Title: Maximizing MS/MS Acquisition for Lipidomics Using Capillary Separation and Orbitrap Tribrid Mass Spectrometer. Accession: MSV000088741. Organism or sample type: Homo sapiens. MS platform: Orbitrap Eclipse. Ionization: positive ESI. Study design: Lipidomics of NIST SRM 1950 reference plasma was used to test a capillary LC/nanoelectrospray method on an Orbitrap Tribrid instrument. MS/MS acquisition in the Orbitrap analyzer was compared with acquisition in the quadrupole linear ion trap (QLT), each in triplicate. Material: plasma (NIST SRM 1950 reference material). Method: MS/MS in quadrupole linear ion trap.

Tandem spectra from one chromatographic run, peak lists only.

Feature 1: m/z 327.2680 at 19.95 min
mass <- c(57.0361, 66.9701, 68.9761, 81.0940, 83.0740, 85.0321, 95.0331, 98.9891, 109.0981, 111.0431, 121.0390, 123.1081, 129.0540, 135.1500, 137.1630, 145.0171, 146.9230, 152.0610, 153.0630, 159.1910, 171.0311, 173.1811, 175.0331, 183.0771, 187.0271, 197.1350, 210.9921, 215.0020, 227.0890, 228.1460, 229.1051, 233.0230, 250.8481, 271.0760, 284.3540, 309.2940)
int <- c(420, 74, 78, 89, 88, 130, 157, 999, 98, 50, 40, 54, 48, 43, 39, 71, 42, 51, 206, 46, 92, 55, 174, 43, 61, 47, 57, 143, 41, 50, 110, 325, 116, 174, 62, 238)

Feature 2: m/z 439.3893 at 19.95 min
mass <- c(56.9551, 69.0930, 71.0490, 80.9690, 83.0080, 83.9241, 84.9820, 95.1170, 96.9620, 111.0650, 123.1470, 125.1070, 127.0960, 133.0241, 142.1190, 144.1550, 146.9630, 149.1140, 151.1210, 163.0780, 165.1051, 207.1940, 225.0791, 227.1001, 240.0980, 285.2021, 314.9991, 327.2290, 341.2440, 369.3191, 369.8710, 379.2920, 383.2721, 397.2160, 403.2050, 421.3430)
int <- c(56, 27, 46, 53, 40, 20, 31, 47, 28, 28, 34, 40, 16, 22, 999, 23, 18, 19, 24, 29, 22, 19, 24, 30, 15, 15, 36, 32, 20, 22, 35, 316, 80, 23, 16, 50)

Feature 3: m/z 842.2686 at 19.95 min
mass <- c(83.0871, 103.8660, 121.0480, 153.1771, 165.1320, 165.9740, 183.8441, 184.1580, 193.1280, 236.0760, 291.2420, 321.2951, 370.0440, 406.1831, 438.1370, 442.3030, 461.3700, 557.0580, 570.0380, 584.5021, 584.9641, 585.7371, 614.1201, 630.1541, 644.1370, 659.6420, 670.0400, 670.5361, 683.8510, 684.3270, 712.0331, 754.3450, 770.7220, 824.0750, 824.3921, 825.3491)
int <- c(62, 85, 75, 53, 86, 89, 93, 354, 55, 63, 999, 128, 67, 76, 57, 99, 58, 76, 92, 95, 80, 67, 198, 56, 459, 54, 617, 60, 226, 175, 70, 149, 60, 69, 99, 56)

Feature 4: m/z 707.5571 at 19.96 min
mass <- c(102.0520, 123.0751, 168.1120, 183.9820, 209.1920, 283.3361, 340.3240, 365.1831, 369.4390, 395.1811, 422.4160, 443.5091, 451.2410, 499.3011, 521.4030, 559.4730, 661.5340)
int <- c(18, 52, 117, 22, 17, 51, 999, 15, 16, 20, 28, 19, 22, 16, 12, 12, 16)

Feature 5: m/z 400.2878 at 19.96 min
mass <- c(54.9490, 56.9610, 69.0000, 71.0430, 81.1080, 82.9680, 85.0170, 87.0210, 88.0610, 95.0400, 101.0420, 105.0960, 109.0360, 111.0901, 111.9940, 123.0861, 128.9870, 147.1320, 165.0730, 175.0511, 179.1320, 198.8730, 199.1870, 221.1691, 249.1501, 267.2210, 270.1750, 277.1490, 295.2520, 298.2401, 300.1831, 314.3560, 340.1970, 372.9490, 382.2740, 383.3051)
int <- c(117, 381, 69, 227, 76, 84, 168, 991, 214, 155, 112, 240, 64, 219, 55, 73, 122, 70, 70, 81, 57, 102, 104, 121, 307, 274, 58, 168, 147, 63, 80, 999, 107, 60, 79, 53)

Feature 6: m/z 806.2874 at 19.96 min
mass <- c(70.0670, 71.0420, 73.9530, 81.0280, 85.1050, 85.9830, 94.9911, 97.0820, 98.0591, 100.1330, 109.0691, 112.0520, 123.0741, 127.0141, 149.1661, 151.0590, 152.0031, 165.9590, 168.0860, 182.1420, 184.0680, 186.1241, 194.0760, 212.1570, 230.0691, 238.1540, 254.1290, 268.1851, 282.2590, 292.3630, 310.1320, 311.3770, 490.0620, 533.9711, 788.0060, 788.3440)
int <- c(40, 40, 81, 358, 55, 59, 999, 269, 120, 75, 236, 85, 77, 35, 52, 76, 33, 56, 56, 52, 559, 34, 372, 447, 32, 31, 47, 82, 35, 40, 69, 48, 888, 190, 34, 214)

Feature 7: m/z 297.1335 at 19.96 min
mass <- c(54.9300, 56.8980, 70.9570, 72.9530, 74.9491, 79.0190, 81.0760, 83.0561, 85.0571, 90.9470, 93.1040, 95.0230, 97.1360, 107.0810, 109.1130, 111.0780, 121.1240, 123.0510, 125.0931, 133.0920, 135.0661, 148.9881, 171.1921, 187.0851, 209.0430, 213.0900, 222.9781, 224.9951, 226.0400, 227.0591, 228.9700, 240.9771, 251.2750, 279.2660, 281.0680, 282.9550)
int <- c(275, 277, 81, 280, 41, 42, 202, 136, 115, 235, 126, 93, 142, 52, 66, 75, 93, 51, 58, 178, 38, 47, 30, 41, 43, 31, 33, 337, 143, 999, 96, 41, 39, 84, 117, 197)

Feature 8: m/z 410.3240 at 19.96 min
mass <- c(57.0141, 71.0081, 71.9310, 81.0641, 87.0321, 96.0560, 108.1161, 110.9481, 123.0330, 124.0800, 153.9971, 178.1940, 194.0481, 208.0371, 222.2160, 228.9980, 234.0840, 236.0430, 251.2250, 265.2050, 271.1551, 272.1190, 278.1801, 291.2161, 292.0770, 297.9850, 298.3231, 306.1561, 350.0551, 353.2511, 354.1501, 363.3290, 364.4140, 392.4020, 393.2101, 410.3240)
int <- c(43, 59, 178, 51, 34, 49, 45, 33, 35, 49, 122, 42, 60, 53, 54, 78, 43, 49, 46, 36, 34, 89, 53, 295, 41, 113, 226, 39, 38, 43, 148, 57, 35, 133, 51, 999)

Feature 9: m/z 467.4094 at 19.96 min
mass <- c(56.9860, 67.0881, 68.9980, 70.9520, 81.0120, 83.0270, 93.0720, 95.0830, 97.1120, 105.0940, 109.0670, 111.0240, 113.0910, 121.0750, 123.0821, 125.1101, 135.1180, 137.1081, 148.9820, 150.9761, 165.0830, 233.0780, 235.0260, 261.1761, 354.9451, 367.2861, 383.0190, 385.2430, 395.3930, 403.4120, 411.0600, 411.5040, 413.5010, 431.2980, 431.6650, 449.4910)
int <- c(76, 215, 90, 110, 228, 152, 113, 388, 119, 77, 234, 89, 76, 208, 119, 93, 129, 103, 153, 93, 77, 999, 112, 359, 81, 74, 105, 113, 139, 196, 76, 185, 251, 604, 437, 201)

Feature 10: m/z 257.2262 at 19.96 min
mass <- c(56.9701, 67.0311, 69.0180, 70.9960, 81.0880, 82.9990, 84.9740, 91.0450, 93.0231, 95.0561, 97.0600, 105.0890, 107.0630, 108.0430, 109.1011, 119.0281, 121.0240, 122.0640, 123.0780, 133.1201, 136.0170, 142.0620, 145.0960, 147.0280, 148.9861, 159.0671, 161.1190, 163.1081, 173.0780, 175.1410, 183.0920, 187.0290, 201.0450, 215.0520, 229.2100, 239.0710)
int <- c(999, 170, 431, 235, 292, 384, 351, 168, 172, 318, 190, 279, 287, 573, 541, 150, 555, 167, 220, 391, 373, 219, 370, 219, 208, 365, 235, 147, 325, 220, 207, 313, 704, 196, 154, 277)

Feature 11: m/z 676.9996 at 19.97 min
mass <- c(122.9941, 133.0470, 356.7910, 371.8690, 372.8470, 383.0650, 383.9760, 384.8230, 396.8650, 398.6690, 398.9780, 399.9341, 400.9420, 414.8191, 425.6651, 426.2740, 426.8781, 427.3150, 442.1490, 442.8340, 467.8670, 468.9301, 482.8221, 483.5630, 483.9001, 484.5310, 485.5450, 510.2310, 510.9750, 511.7990, 525.0410, 525.8721, 553.0540, 558.0890, 584.9260, 677.0040)
int <- c(26, 58, 333, 29, 35, 28, 37, 887, 31, 51, 29, 134, 34, 27, 49, 53, 549, 55, 40, 45, 32, 577, 32, 28, 173, 50, 29, 55, 639, 34, 28, 471, 999, 39, 165, 38)

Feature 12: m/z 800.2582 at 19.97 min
mass <- c(80.9570, 82.9040, 95.0780, 104.1200, 125.1260, 136.9510, 180.1330, 184.0950, 185.0661, 185.9110, 248.0730, 278.2631, 279.2241, 322.3531, 369.4520, 413.2490, 499.0660, 533.3150, 557.0330, 570.0471, 571.0270, 573.9460, 584.0961, 613.0830, 614.0310, 641.6350, 642.1561, 643.0460, 698.1421, 713.4790, 726.2661, 782.2940, 782.7220)
int <- c(25, 10, 15, 16, 11, 61, 28, 428, 31, 13, 15, 21, 17, 16, 11, 25, 11, 11, 18, 118, 22, 11, 47, 99, 18, 57, 999, 11, 14, 11, 13, 30, 31)

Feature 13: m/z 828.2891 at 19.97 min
mass <- c(80.9780, 183.9040, 207.0380, 208.0950, 250.2120, 441.4570, 556.9351, 557.7031, 569.9960, 570.9010, 571.8050, 584.1350, 585.1171, 597.8521, 598.9191, 612.1740, 613.0551, 626.1300, 627.0131, 639.9210, 640.8610, 641.3090, 654.0470, 655.0300, 655.3580, 669.1591, 682.8170, 683.4710, 684.2961, 712.0570, 712.4280, 713.2040, 727.1710, 741.1070, 769.4210, 811.2080)
int <- c(33, 31, 24, 29, 27, 49, 23, 39, 88, 42, 23, 36, 31, 30, 43, 22, 64, 36, 33, 38, 32, 67, 22, 70, 35, 37, 26, 31, 72, 209, 85, 999, 42, 37, 22, 53)

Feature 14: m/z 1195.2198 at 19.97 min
mass <- c(88.0760, 97.0940, 112.1461, 126.0811, 140.1501, 141.0941, 148.8540, 154.1011, 166.0780, 178.1330, 195.0790, 196.1270, 197.1701, 197.8120, 213.1890, 238.8810, 240.0020, 257.2910, 258.0330, 285.1760, 288.9900, 393.1760, 410.8251, 442.0490, 504.4610, 576.9140, 607.5630, 619.2100, 647.8800, 675.0670, 773.1440, 844.9840, 878.9900, 937.4860, 1037.5250, 1144.6510)
int <- c(32, 84, 105, 227, 106, 137, 52, 121, 42, 31, 32, 999, 773, 47, 164, 34, 48, 134, 57, 42, 68, 47, 58, 36, 30, 62, 45, 45, 32, 31, 75, 30, 36, 36, 31, 30)

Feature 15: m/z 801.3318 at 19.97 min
mass <- c(69.0230, 81.1020, 83.0360, 96.1101, 97.1151, 109.1490, 110.1320, 111.0050, 123.0740, 124.1060, 124.9760, 137.1470, 162.9850, 184.1480, 184.9551, 200.1600, 245.1330, 250.2570, 257.1501, 262.1840, 263.2411, 266.2981, 267.1610, 268.2771, 280.1320, 288.3141, 306.3720, 314.2500, 324.2921, 328.1500, 329.2520, 490.1051, 518.0670, 643.1021, 784.5991, 785.3170)
int <- c(86, 219, 148, 92, 360, 314, 121, 86, 310, 125, 119, 115, 71, 999, 90, 87, 146, 87, 69, 141, 249, 244, 213, 135, 387, 76, 417, 86, 501, 201, 479, 95, 76, 201, 152, 472)

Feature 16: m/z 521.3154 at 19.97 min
mass <- c(68.9290, 81.0520, 86.0331, 91.1120, 97.0711, 98.9380, 104.0611, 105.0840, 123.1020, 125.0350, 132.9101, 147.9390, 148.9311, 158.9611, 180.9650, 184.0811, 185.0230, 186.1191, 224.1331, 258.0650, 265.1740, 283.0140, 301.7021, 340.3521, 365.3640, 381.0540, 381.4070, 396.9071, 403.1600, 409.2560, 416.8260, 463.3401, 464.0200, 467.2841, 477.1880, 505.4260)
int <- c(16, 26, 28, 18, 15, 17, 467, 155, 22, 17, 19, 17, 19, 50, 32, 859, 149, 28, 22, 24, 16, 15, 21, 23, 200, 15, 71, 18, 56, 18, 16, 999, 21, 29, 22, 215)

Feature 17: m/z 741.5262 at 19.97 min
mass <- c(83.9000, 102.0670, 123.1450, 137.0731, 184.1030, 311.2631, 328.1800, 367.4061, 368.3831, 369.0200, 375.6500, 413.4750, 441.2270, 443.2620, 450.6880, 457.3600, 494.5031, 589.7790, 595.1191, 615.4120)
int <- c(14, 56, 184, 11, 37, 147, 27, 14, 999, 12, 16, 24, 12, 17, 14, 14, 11, 13, 12, 12)

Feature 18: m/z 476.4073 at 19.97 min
mass <- c(73.0881, 91.0031, 117.0620, 119.0920, 149.0291, 159.0261, 167.0441, 168.9980, 221.0500, 223.0130, 225.0250, 227.0720, 229.0200, 239.1420, 239.8231, 265.1940, 280.9850, 285.1670, 295.1100, 299.0781, 307.1140, 308.2130, 313.1050, 339.3190, 347.1440, 355.0750, 363.1840, 364.2411, 369.1060, 380.8820, 381.3960, 403.1901, 420.4240, 439.9970, 440.4350, 441.3500)
int <- c(140, 136, 77, 22, 649, 42, 555, 18, 888, 59, 999, 143, 19, 997, 18, 21, 157, 89, 887, 964, 37, 32, 146, 84, 134, 132, 47, 101, 802, 21, 396, 59, 22, 18, 18, 25)

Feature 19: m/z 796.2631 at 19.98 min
mass <- c(81.0500, 86.0641, 99.1221, 104.1020, 114.1170, 117.1040, 125.0830, 130.0780, 142.0660, 184.0970, 217.2030, 226.9290, 227.2590, 280.1960, 368.2260, 385.2521, 437.0821, 441.0840, 443.2531, 465.4430, 499.3381, 499.7980, 529.4470, 542.9321, 565.9790, 603.8600, 613.5370, 650.8290, 661.1410, 697.7360, 732.2010, 737.3340, 745.2760, 758.3400, 767.7790, 778.1711)
int <- c(56, 50, 34, 42, 63, 27, 46, 28, 206, 999, 29, 30, 45, 68, 39, 30, 27, 50, 320, 30, 181, 53, 35, 26, 29, 34, 232, 26, 35, 33, 27, 29, 36, 27, 29, 35)

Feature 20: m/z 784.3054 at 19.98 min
mass <- c(68.9731, 71.0300, 71.9450, 82.0140, 83.1001, 85.0950, 86.0340, 93.1290, 95.0260, 96.1310, 97.0700, 109.0990, 110.0711, 111.1100, 123.1450, 123.9990, 137.1551, 138.1100, 139.0241, 151.0980, 184.0710, 246.1570, 250.1201, 264.1980, 266.3120, 267.1790, 268.1320, 285.1780, 311.1441, 312.2670, 328.3060, 329.3380, 518.1090, 518.9380, 727.5110, 767.4011)
int <- c(112, 259, 63, 85, 206, 306, 112, 54, 593, 214, 302, 261, 106, 80, 141, 100, 103, 49, 64, 62, 999, 46, 107, 111, 114, 134, 299, 63, 51, 63, 323, 401, 138, 120, 54, 55)

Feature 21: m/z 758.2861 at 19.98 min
mass <- c(68.9580, 70.9920, 73.0030, 83.0970, 86.0330, 90.9270, 125.1231, 149.0020, 166.9570, 183.9780, 221.0501, 225.0220, 238.8730, 281.1680, 285.0620, 294.3230, 299.0230, 324.9590, 341.0830, 344.9200, 354.9960, 355.3851, 356.9841, 358.9540, 384.7931, 414.9720, 415.4230, 426.8220, 429.0980, 468.8831, 475.9480, 476.5300, 503.1041, 510.9221, 520.0320, 553.0590)
int <- c(15, 21, 30, 38, 44, 19, 26, 61, 23, 999, 54, 64, 15, 40, 27, 20, 273, 18, 39, 19, 57, 32, 16, 141, 17, 84, 21, 27, 81, 14, 272, 23, 25, 24, 207, 34)

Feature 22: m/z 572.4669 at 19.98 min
mass <- c(67.0530, 74.0370, 81.0050, 85.0271, 86.1040, 102.0661, 104.0151, 109.1260, 123.0510, 124.0960, 125.1060, 133.0700, 173.1100, 183.1670, 184.0501, 311.2681, 312.2310, 313.2750, 314.1591, 331.2090, 355.2331, 368.3831, 368.9091, 369.4030, 370.3420, 371.4450, 372.4310, 383.3500, 387.1660, 396.4440, 397.3070, 411.3581, 425.3180, 443.2600, 444.1211, 499.3781)
int <- c(20, 249, 20, 14, 13, 16, 12, 27, 71, 57, 22, 20, 14, 14, 25, 17, 19, 57, 16, 17, 61, 41, 14, 150, 266, 243, 160, 88, 43, 18, 28, 165, 14, 999, 13, 739)

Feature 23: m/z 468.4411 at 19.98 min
mass <- c(57.0330, 61.9951, 69.0090, 71.0260, 81.0290, 85.1210, 88.9830, 93.1081, 95.0920, 102.0920, 104.0240, 109.0801, 111.1220, 124.0950, 133.1660, 142.0840, 153.9811, 163.1151, 177.0351, 183.9720, 233.0620, 238.9970, 261.1570, 283.0641, 311.3170, 328.4011, 356.6830, 368.3590, 369.0820, 384.7030, 385.2041, 386.0140, 412.3750, 432.3170, 433.2840, 450.5370)
int <- c(28, 28, 49, 53, 29, 31, 75, 28, 48, 30, 50, 78, 61, 32, 119, 40, 57, 29, 61, 149, 45, 29, 32, 37, 241, 132, 200, 999, 32, 63, 41, 33, 52, 129, 52, 39)

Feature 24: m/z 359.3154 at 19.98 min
mass <- c(54.9691, 56.9691, 67.0471, 69.0420, 71.0430, 73.0021, 81.0971, 83.0541, 85.0491, 90.9710, 97.1020, 99.0281, 100.0600, 109.1381, 121.0380, 123.0320, 133.1531, 137.1270, 149.0620, 158.9941, 163.0290, 175.0821, 177.0680, 187.1030, 191.1361, 226.0520, 238.2050, 269.2830, 270.1910, 285.1290, 299.2200, 302.9800, 303.3130, 315.2220, 341.2550, 345.1770)
int <- c(111, 292, 48, 56, 208, 160, 133, 93, 137, 55, 90, 999, 459, 73, 54, 77, 37, 38, 61, 38, 58, 37, 132, 54, 40, 47, 66, 40, 144, 56, 114, 101, 83, 52, 340, 35)

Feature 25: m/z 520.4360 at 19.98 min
mass <- c(59.9570, 102.1300, 104.0741, 123.1000, 124.8850, 149.0100, 159.0190, 160.0211, 161.0131, 167.0491, 184.0580, 223.1610, 258.1440, 281.0431, 299.0270, 299.9580, 337.1471, 379.4101, 381.2990, 382.2701, 383.3950, 415.9990, 443.2290, 502.3370)
int <- c(16, 184, 654, 24, 16, 27, 46, 18, 16, 10, 999, 16, 24, 14, 49, 44, 18, 10, 12, 15, 64, 14, 17, 133)

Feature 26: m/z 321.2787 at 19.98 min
mass <- c(55.0121, 56.9760, 67.0190, 69.0140, 71.0500, 81.0261, 83.0750, 85.0170, 92.9221, 95.0731, 97.0720, 98.9510, 107.0440, 111.1141, 121.1180, 123.0561, 125.0800, 133.1041, 138.9101, 146.9571, 149.0701, 153.1010, 158.8901, 163.0890, 165.0500, 167.1630, 181.2030, 187.0920, 195.0021, 209.1131, 251.2070, 261.1920, 263.1721, 264.9920, 293.2820, 303.2480)
int <- c(94, 479, 328, 436, 363, 545, 380, 161, 87, 453, 363, 217, 170, 183, 301, 281, 100, 118, 113, 96, 157, 140, 101, 113, 155, 119, 232, 75, 145, 251, 87, 114, 80, 999, 82, 222)

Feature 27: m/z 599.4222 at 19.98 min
mass <- c(73.0920, 85.0630, 89.0270, 97.0031, 100.0660, 101.0741, 123.0690, 124.0961, 133.1220, 142.0311, 182.0360, 184.1120, 217.1391, 283.3021, 299.0740, 301.0270, 314.2310, 387.2201, 397.2921, 411.2650, 425.3180, 432.2821, 439.3741, 441.1971, 442.7621, 443.2760, 444.0321, 445.4440, 487.2610, 488.2820, 499.3940, 501.3840, 526.4601, 544.3331, 544.8300, 582.2401)
int <- c(21, 197, 30, 17, 68, 51, 23, 22, 39, 62, 72, 18, 24, 29, 39, 31, 24, 38, 45, 64, 24, 23, 34, 29, 26, 864, 25, 25, 37, 79, 999, 24, 19, 159, 19, 29)

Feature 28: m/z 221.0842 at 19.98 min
mass <- c(42.9120, 44.9010, 54.9320, 56.9720, 59.0271, 69.0560, 70.9170, 73.0230, 73.9650, 74.9690, 81.0450, 89.0860, 91.0701, 92.0870, 93.0210, 95.0210, 97.0680, 98.9600, 105.0201, 109.0371, 121.1491, 122.9930, 125.0340, 135.0820, 139.0161, 145.0450, 148.9450, 159.0091, 163.0871, 167.0450, 176.9770, 181.1190, 195.2170, 204.9690, 208.9861, 210.7731)
int <- c(33, 37, 24, 59, 22, 30, 22, 314, 35, 94, 33, 22, 213, 40, 128, 44, 36, 18, 31, 31, 44, 41, 27, 32, 34, 27, 999, 18, 41, 46, 47, 24, 40, 30, 159, 29)

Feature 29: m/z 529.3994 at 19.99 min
mass <- c(102.1141, 104.0790, 125.0741, 184.1030, 258.0980, 346.2810, 399.1211, 417.2680, 452.2751, 455.2401, 473.3101, 511.4861, 529.3930)
int <- c(11, 762, 13, 999, 24, 26, 13, 25, 16, 16, 21, 197, 608)

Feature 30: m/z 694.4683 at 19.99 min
mass <- c(81.0421, 91.0320, 95.0720, 102.1420, 105.1380, 111.1080, 119.1141, 123.0930, 129.0410, 133.1160, 135.1160, 145.1911, 184.1360, 196.0760, 199.2530, 262.2850, 278.9240, 311.0901, 340.3531, 368.1820, 369.2490, 381.2730, 409.4020, 473.0680, 521.3041, 522.3411, 543.2961, 552.9771, 597.7060, 603.1790, 659.5801, 676.5860, 677.5360)
int <- c(11, 13, 15, 15, 23, 43, 999, 13, 33, 296, 33, 16, 37, 17, 11, 10, 15, 15, 33, 13, 34, 15, 10, 13, 17, 13, 11, 19, 11, 11, 11, 15, 51)

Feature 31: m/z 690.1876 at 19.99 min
mass <- c(67.0190, 69.0371, 69.9720, 81.0661, 83.0250, 86.0040, 95.0950, 97.0550, 98.1150, 99.0750, 100.0391, 109.0900, 110.8990, 111.9790, 114.1200, 126.0510, 138.1621, 149.1340, 151.1560, 152.1960, 159.0461, 166.1140, 168.0940, 169.2060, 176.1621, 177.0350, 182.1230, 184.0510, 186.1911, 194.1931, 211.7700, 212.1730, 212.8550, 230.2120, 433.0870, 600.7701)
int <- c(138, 67, 32, 285, 95, 14, 999, 44, 109, 14, 40, 375, 13, 41, 36, 13, 13, 36, 160, 15, 21, 24, 77, 42, 14, 57, 17, 117, 45, 597, 20, 839, 21, 127, 14, 14)

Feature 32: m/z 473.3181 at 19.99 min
mass <- c(81.1100, 123.1310, 133.1260, 165.0730, 202.1280, 203.0531, 216.1071, 284.8281, 305.0691, 343.3170, 361.2061, 361.7331, 362.2110, 413.2620, 417.2761, 455.4070)
int <- c(14, 50, 11, 13, 23, 10, 14, 26, 108, 14, 999, 20, 17, 13, 539, 18)

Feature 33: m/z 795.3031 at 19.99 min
mass <- c(74.0761, 81.0711, 85.0331, 86.0871, 98.9990, 114.0120, 123.0470, 130.1631, 135.1081, 142.1400, 184.1130, 204.2140, 282.2271, 288.9160, 297.9940, 328.0950, 335.2750, 340.1800, 354.0341, 362.2981, 368.4550, 387.1030, 413.4431, 490.1070, 495.1160, 533.6620, 552.2250, 612.5920, 613.3550, 628.4760, 675.3850, 691.8660, 728.5320, 731.1730, 736.3331, 753.2211)
int <- c(88, 494, 96, 74, 182, 167, 76, 112, 81, 999, 341, 56, 55, 53, 65, 177, 79, 78, 91, 59, 80, 71, 83, 283, 56, 57, 69, 153, 69, 85, 77, 64, 61, 61, 66, 76)

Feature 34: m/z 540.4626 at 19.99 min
mass <- c(81.0221, 83.9940, 89.0651, 102.0461, 123.1060, 133.0451, 241.0910, 271.1380, 283.1900, 283.6931, 300.2210, 311.2491, 313.3330, 327.1631, 340.3191, 340.9001, 366.3120, 368.3541, 368.8441, 422.4651, 484.4530, 487.7400)
int <- c(28, 15, 20, 34, 205, 14, 11, 22, 78, 11, 21, 39, 11, 18, 999, 18, 32, 318, 15, 16, 12, 11)

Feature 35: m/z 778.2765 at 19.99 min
mass <- c(73.9810, 78.9270, 81.0341, 86.0050, 99.0141, 114.9711, 124.0911, 130.0361, 142.1150, 143.0160, 184.0750, 355.8720, 386.7591, 387.6540, 417.7281, 428.8521, 429.7950, 430.1230, 470.7430, 471.8331, 486.9550, 487.8060, 489.9430, 507.0730, 512.9570, 514.0250, 516.8710, 517.8940, 521.3021, 546.0540, 567.7711, 581.9980, 583.1440, 594.6350, 719.2260, 744.4690)
int <- c(146, 164, 375, 118, 102, 179, 163, 144, 999, 157, 375, 173, 106, 202, 124, 165, 275, 122, 129, 366, 124, 120, 122, 127, 183, 471, 140, 120, 140, 203, 174, 163, 126, 111, 240, 212)

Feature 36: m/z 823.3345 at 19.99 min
mass <- c(80.9811, 95.0691, 97.0780, 97.9770, 107.9750, 109.1360, 113.0790, 139.9360, 151.1580, 156.1240, 179.9501, 184.0141, 185.2221, 194.1200, 199.2161, 208.1430, 212.2250, 223.1101, 266.0301, 310.0740, 328.1490, 357.1270, 422.9320, 441.0700, 444.0741, 479.3180, 490.0810, 533.9750, 534.3040, 612.4291, 640.5120, 653.4640, 679.2710, 764.4980, 764.8140, 772.3591)
int <- c(123, 463, 128, 110, 89, 261, 74, 107, 81, 78, 63, 999, 62, 67, 76, 76, 347, 50, 62, 51, 51, 46, 56, 57, 52, 50, 520, 102, 50, 85, 59, 53, 45, 52, 49, 74)

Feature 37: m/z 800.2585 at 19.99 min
mass <- c(71.0870, 81.0050, 83.0930, 86.0960, 95.0411, 97.0241, 109.0850, 110.9170, 124.9061, 137.0631, 184.0300, 185.1090, 219.2431, 249.2920, 260.9750, 266.2121, 267.2830, 284.3271, 323.3980, 328.2260, 370.2760, 401.2500, 413.2040, 486.1551, 517.8961, 518.3130, 571.0991, 609.9480, 613.9880, 642.0480, 642.9920, 643.4291, 670.6640, 766.2570, 783.0430, 784.3361)
int <- c(159, 522, 236, 52, 438, 156, 377, 158, 53, 112, 877, 62, 377, 46, 35, 184, 433, 77, 48, 999, 58, 64, 43, 34, 236, 93, 44, 41, 74, 312, 381, 286, 58, 34, 44, 614)

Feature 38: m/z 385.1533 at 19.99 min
mass <- c(56.9991, 275.1090, 331.2000)
int <- c(57, 229, 999)

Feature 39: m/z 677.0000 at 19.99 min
mass <- c(81.1171, 83.0020, 100.0520, 112.1341, 119.0740, 125.9300, 132.9020, 154.0590, 164.0540, 165.0571, 182.2180, 184.0361, 321.1840, 356.7161, 357.6780, 358.0670, 372.6980, 384.7390, 385.9590, 406.0630, 426.7821, 427.5000, 427.9691, 469.8360, 482.8860, 484.8690, 485.5650, 489.9480, 511.8091, 512.2330, 512.7501, 526.7150, 527.0270, 554.0170, 565.1690, 582.7230)
int <- c(23, 33, 47, 30, 59, 80, 43, 27, 19, 39, 999, 29, 19, 19, 23, 20, 28, 156, 56, 19, 38, 45, 78, 72, 19, 64, 19, 101, 186, 38, 36, 39, 39, 124, 37, 28)

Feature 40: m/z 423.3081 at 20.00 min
mass <- c(56.9810, 67.0130, 69.0800, 71.0010, 81.0801, 83.0710, 85.0990, 95.0960, 99.0430, 100.1021, 109.1301, 111.1131, 122.9901, 127.0921, 133.0090, 147.0830, 154.9700, 156.8860, 165.0800, 173.0151, 185.2301, 193.1821, 201.2031, 202.9380, 228.9330, 244.9620, 257.0081, 301.3240, 313.1900, 327.2910, 341.1710, 365.2901, 369.2250, 379.2310, 389.3391, 407.1830)
int <- c(245, 99, 97, 65, 150, 76, 119, 236, 460, 101, 142, 75, 91, 73, 65, 52, 60, 50, 67, 103, 49, 69, 64, 52, 65, 219, 60, 49, 513, 55, 95, 104, 999, 49, 50, 128)
